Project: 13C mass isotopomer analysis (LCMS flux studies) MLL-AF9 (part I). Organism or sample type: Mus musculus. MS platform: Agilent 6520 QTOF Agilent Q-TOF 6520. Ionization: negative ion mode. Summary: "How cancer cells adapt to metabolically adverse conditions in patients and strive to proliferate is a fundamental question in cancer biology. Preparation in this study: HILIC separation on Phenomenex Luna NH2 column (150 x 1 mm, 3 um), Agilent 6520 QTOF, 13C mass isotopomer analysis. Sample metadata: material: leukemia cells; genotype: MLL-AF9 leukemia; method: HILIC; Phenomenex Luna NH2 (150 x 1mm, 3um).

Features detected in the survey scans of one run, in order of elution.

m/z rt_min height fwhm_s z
455.955 15.91 1.8e3 12 -
461.972 15.91 1.5e3 9 -
728.341 15.92 1.2e3 11 2
148.990 15.94 1.4e3 8 -
423.030 15.94 1.4e3 9 -
115.003 15.96 3.5e3 8 -
154.946 15.97 4.2e3 34 -
134.863 15.97 2.2e3 8 -
618.238 15.97 1.5e3 23 1
218.014 15.97 1.4e3 7 -
520.110 15.99 1.8e3 19 -
503.272 15.99 1.8e3 32 -
444.135 15.99 1.7e3 24 -
120.013 15.99 1.4e3 17 -
601.321 16.01 4.2e3 8 1
948.401 16.01 3.5e3 10 1
668.789 16.01 3.2e3 8 2
144.868 16.01 2.3e3 21 -
389.124 16.02 1.4e3 21 -
665.316 16.02 1.2e3 15 1
458.183 16.04 5.6e3 6 1
443.129 16.04 5.5e3 19 -
442.133 16.04 4.2e3 22 -
276.930 16.04 4.0e3 25 1
331.917 16.04 2.3e3 25 -
274.053 16.04 2.2e3 16 -
513.292 16.04 1.6e3 27 -
587.301 16.04 1.6e3 9 -
329.087 16.04 1.5e3 9 -
399.053 16.04 1.3e3 17 -
1104.547 16.04 1.3e3 8 1
588.308 16.04 1.2e3 5 -
487.282 16.06 2.4e3 24 -
210.930 16.06 1.8e3 15 -
85.030 16.06 1.7e3 7 -
195.032 16.06 1.5e3 23 -
423.093 16.06 1.4e3 17 -
259.920 16.07 5.5e3 24 -
260.918 16.07 4.0e3 22 -
487.278 16.07 2.7e3 19 -
521.108 16.07 2.4e3 19 1
132.868 16.07 2.0e3 51 -
271.156 16.07 2.0e3 39 -
283.261 16.07 1.7e3 36 -
529.284 16.07 1.6e3 47 -
587.307 16.07 1.4e3 10 -
608.059 16.09 3.8e3 8 -
345.089 16.09 3.2e3 18 -
380.904 16.09 2.4e3 20 -
470.254 16.09 2.4e3 21 -
146.866 16.09 2.2e3 25 -
444.130 16.09 2.0e3 6 -
388.130 16.09 1.8e3 17 -
330.077 16.09 1.6e3 16 -
519.109 16.11 4.7e3 17 -
332.915 16.11 4.4e3 21 1
845.362 16.11 1.9e3 7 1
422.165 16.11 1.7e3 7 -
515.279 16.11 1.7e3 38 -
472.245 16.11 1.6e3 18 -
818.063 16.11 1.5e3 8 3
214.915 16.11 1.3e3 10 -
311.910 16.11 1.3e3 21 -
329.922 16.12 2.7e3 16 -
607.796 16.12 2.0e3 10 2
816.383 16.12 1.9e3 10 -
608.552 16.12 1.5e3 8 -
486.249 16.12 1.4e3 16 -
288.067 16.12 1.3e3 19 -
517.265 16.12 1.3e3 37 -
1015.438 16.14 1.7e3 9 1
399.048 16.14 1.5e3 16 -
312.907 16.16 4.9e3 20 1
249.034 16.16 3.8e3 14 -
503.263 16.16 2.2e3 5 1
136.934 16.16 1.8e3 28 -
248.044 16.16 1.3e3 21 -
336.898 16.17 2.0e3 20 -
208.933 16.19 4.5e3 23 -
649.095 16.21 4.6e3 10 1
304.062 16.21 2.1e3 17 -
207.068 16.21 1.7e3 92 -
272.088 16.22 4.7e3 15 -
232.923 16.22 4.7e3 23 -
210.931 16.22 2.0e3 5 -
554.124 16.22 1.9e3 10 1
128.034 16.22 1.7e3 26 -
285.101 16.22 1.7e3 7 -
143.045 16.22 1.5e3 7 -
821.373 16.22 1.5e3 6 1
338.047 16.22 1.4e3 10 -
617.246 16.22 1.3e3 22 -
578.237 16.24 2.4e3 10 2
261.065 16.24 2.2e3 8 -
618.234 16.24 1.6e3 75 -
195.810 16.24 1.5e3 41 -
635.253 16.24 1.5e3 7 -
286.912 16.24 1.4e3 25 -
1157.483 16.26 3.4e3 5 1
421.102 16.26 2.9e3 7 -
